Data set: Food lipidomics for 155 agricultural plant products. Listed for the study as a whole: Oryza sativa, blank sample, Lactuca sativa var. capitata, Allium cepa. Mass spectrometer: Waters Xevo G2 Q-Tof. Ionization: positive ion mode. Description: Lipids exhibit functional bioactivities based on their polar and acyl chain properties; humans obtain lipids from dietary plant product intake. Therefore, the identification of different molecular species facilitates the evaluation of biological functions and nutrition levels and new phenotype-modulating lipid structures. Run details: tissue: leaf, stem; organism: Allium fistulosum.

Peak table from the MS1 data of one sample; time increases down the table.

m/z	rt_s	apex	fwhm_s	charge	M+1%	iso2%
365.104	14	3.7e3	2	-	-	-
203.052	14	2.1e4	5	1	5	-
151.075	15	5.0e3	5	-	-	-
121.065	15	2.4e3	5	-	-	-
219.027	15	1.1e4	5	-	-	-
425.155	15	3.2e3	4	-	-	-
127.037	15	3.1e3	3	-	-	-
163.060	15	1.6e3	4	-	-	-
145.050	17	4.3e3	5	-	-	-
409.162	17	4.2e3	5	-	-	-
523.021	17	3.1e3	5	-	-	-
554.996	17	2.1e3	6	-	-	-
166.086	17	1.9e3	5	-	-	-
216.974	17	1.9e3	5	-	-	-
382.100	17	1.7e3	5	-	-	-
501.037	18	2.6e4	8	1	24	-
411.022	18	7.4e3	8	-	-	-
413.032	18	4.8e3	9	-	-	-
499.053	18	4.2e3	6	-	-	-
115.074	18	2.2e3	8	-	-	-
179.019	18	2.0e3	9	-	-	-
133.014	18	1.7e3	8	-	-	-
521.036	18	1.7e3	9	-	-	-
503.048	20	3.5e4	8	1	23	27
357.030	20	1.9e4	8	-	-	-
131.052	20	1.4e4	7	1	6	-
535.028	20	9.2e3	7	-	-	-
359.027	20	6.4e3	8	-	-	-
517.032	20	5.8e3	6	-	-	-
341.036	20	4.8e3	6	-	-	-
314.138	20	4.4e3	6	1	26	-
519.038	20	3.7e3	9	-	-	-
251.021	20	2.2e3	9	-	-	-
113.042	21	1.4e4	8	1	11	-
282.994	21	1.1e4	8	1	23	-
373.012	21	6.8e3	8	-	-	-
353.035	21	3.4e3	6	-	-	-
551.013	21	1.7e3	9	1	21	-
429.031	21	1.7e3	7	-	-	-
145.014	23	8.3e3	10	-	-	-
